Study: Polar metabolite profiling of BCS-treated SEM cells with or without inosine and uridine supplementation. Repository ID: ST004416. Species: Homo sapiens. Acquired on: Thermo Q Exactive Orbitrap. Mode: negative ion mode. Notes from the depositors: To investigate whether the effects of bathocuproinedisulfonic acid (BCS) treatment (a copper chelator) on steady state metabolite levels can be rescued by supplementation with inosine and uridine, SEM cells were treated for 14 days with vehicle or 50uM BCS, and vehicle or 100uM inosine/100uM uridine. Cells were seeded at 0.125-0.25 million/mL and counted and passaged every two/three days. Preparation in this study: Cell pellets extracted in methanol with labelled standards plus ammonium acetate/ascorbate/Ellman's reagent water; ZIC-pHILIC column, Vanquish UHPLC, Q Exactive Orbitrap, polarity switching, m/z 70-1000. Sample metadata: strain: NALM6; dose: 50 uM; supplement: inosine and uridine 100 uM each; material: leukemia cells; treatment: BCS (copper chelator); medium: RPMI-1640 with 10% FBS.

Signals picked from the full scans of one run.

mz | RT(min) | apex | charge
229.987 | 9.36 | 4.1e5 | -
147.078 | 9.36 | 4.0e5 | -
294.083 | 9.36 | 3.7e5 | -
350.975 | 9.36 | 3.5e5 | -
502.980 | 9.36 | 3.5e5 | -
249.025 | 9.36 | 3.2e5 | -
259.977 | 9.36 | 3.1e5 | -
72.993 | 9.36 | 2.8e5 | -
394.951 | 9.36 | 2.1e5 | -
208.950 | 9.36 | 2.0e5 | -
183.007 | 9.36 | 1.8e5 | -
653.053 | 9.36 | 1.8e5 | -
422.062 | 9.36 | 1.6e5 | -
312.172 | 9.36 | 1.6e5 | -
94.030 | 9.36 | 1.4e5 | -
441.050 | 9.38 | 7.5e5 | -
147.080 | 9.38 | 4.1e5 | -
190.951 | 9.38 | 4.0e5 | -
146.984 | 9.38 | 3.4e5 | -
583.060 | 9.38 | 2.8e5 | -
205.000 | 9.38 | 2.3e5 | -
86.987 | 9.38 | 2.1e5 | -
209.112 | 9.38 | 1.9e5 | -
87.030 | 9.38 | 1.9e5 | -
116.986 | 9.38 | 1.7e5 | -
149.038 | 9.38 | 1.4e5 | -
191.012 | 9.40 | 1.1e6 | -
441.068 | 9.40 | 8.8e5 | -
100.012 | 9.40 | 6.3e5 | -
191.032 | 9.40 | 3.3e5 | -
129.059 | 9.40 | 3.3e5 | -
430.062 | 9.40 | 2.3e5 | -
113.006 | 9.40 | 2.2e5 | -
436.080 | 9.40 | 1.6e5 | -
147.050 | 9.40 | 1.6e5 | -
455.085 | 9.42 | 2.6e5 | -
263.041 | 9.42 | 2.6e5 | -
129.028 | 9.42 | 2.5e5 | -
577.044 | 9.42 | 2.2e5 | -
112.005 | 9.42 | 1.3e5 | -
399.042 | 9.44 | 1.5e6 | 1
417.052 | 9.44 | 1.4e6 | -
555.063 | 9.44 | 1.1e6 | 1
110.026 | 9.44 | 1.0e6 | -
368.008 | 9.44 | 4.2e5 | -
615.016 | 9.44 | 3.2e5 | -
116.037 | 9.44 | 2.9e5 | -
251.041 | 9.44 | 2.7e5 | -
421.024 | 9.44 | 2.6e5 | -
233.031 | 9.44 | 1.9e5 | -
440.998 | 9.46 | 8.2e5 | 1
146.019 | 9.46 | 6.1e5 | -
189.022 | 9.46 | 4.2e5 | -
149.029 | 9.46 | 2.1e5 | -
199.992 | 9.46 | 2.0e5 | -
416.040 | 9.46 | 1.6e5 | -
84.009 | 9.46 | 1.6e5 | -
520.002 | 9.46 | 1.3e5 | -
651.036 | 9.46 | 1.3e5 | -
119.000 | 9.48 | 4.1e5 | -
504.009 | 9.48 | 3.4e5 | -
437.018 | 9.48 | 2.2e5 | -
171.031 | 9.48 | 1.8e5 | -
326.188 | 9.48 | 1.5e5 | -
438.982 | 9.48 | 1.4e5 | -
229.012 | 9.50 | 4.7e5 | -
633.026 | 9.50 | 2.0e5 | -
351.093 | 9.50 | 1.9e5 | -
418.056 | 9.50 | 1.8e5 | -
232.015 | 9.50 | 1.3e5 | -
533.205 | 9.50 | 1.2e5 | -
415.037 | 9.52 | 1.1e6 | -
233.011 | 9.52 | 5.8e5 | -
172.026 | 9.52 | 3.2e5 | -
165.020 | 9.52 | 2.6e5 | -
422.987 | 9.52 | 2.4e5 | -
467.045 | 9.54 | 2.4e5 | -
322.045 | 9.54 | 2.0e5 | -
335.062 | 9.54 | 1.3e5 | -
151.995 | 9.54 | 1.2e5 | -
191.034 | 9.54 | 1.0e5 | -
288.996 | 9.56 | 1.4e6 | 1
307.007 | 9.56 | 1.2e6 | -
445.017 | 9.56 | 6.5e5 | -
261.109 | 9.56 | 5.3e5 | -
304.992 | 9.56 | 4.1e5 | -
304.982 | 9.56 | 3.2e5 | -
520.964 | 9.56 | 2.6e5 | -
538.073 | 9.56 | 1.0e5 | -
203.021 | 9.56 | 8.8e4 | -
541.085 | 9.58 | 4.5e5 | -
372.003 | 9.58 | 3.9e5 | -
602.987 | 9.58 | 3.6e5 | -
130.089 | 9.58 | 2.6e5 | -
241.036 | 9.58 | 1.7e5 | -
202.037 | 9.58 | 1.7e5 | -
310.979 | 9.58 | 1.6e5 | -
207.030 | 9.58 | 1.6e5 | -
538.974 | 9.58 | 1.4e5 | -
489.993 | 9.58 | 1.2e5 | -
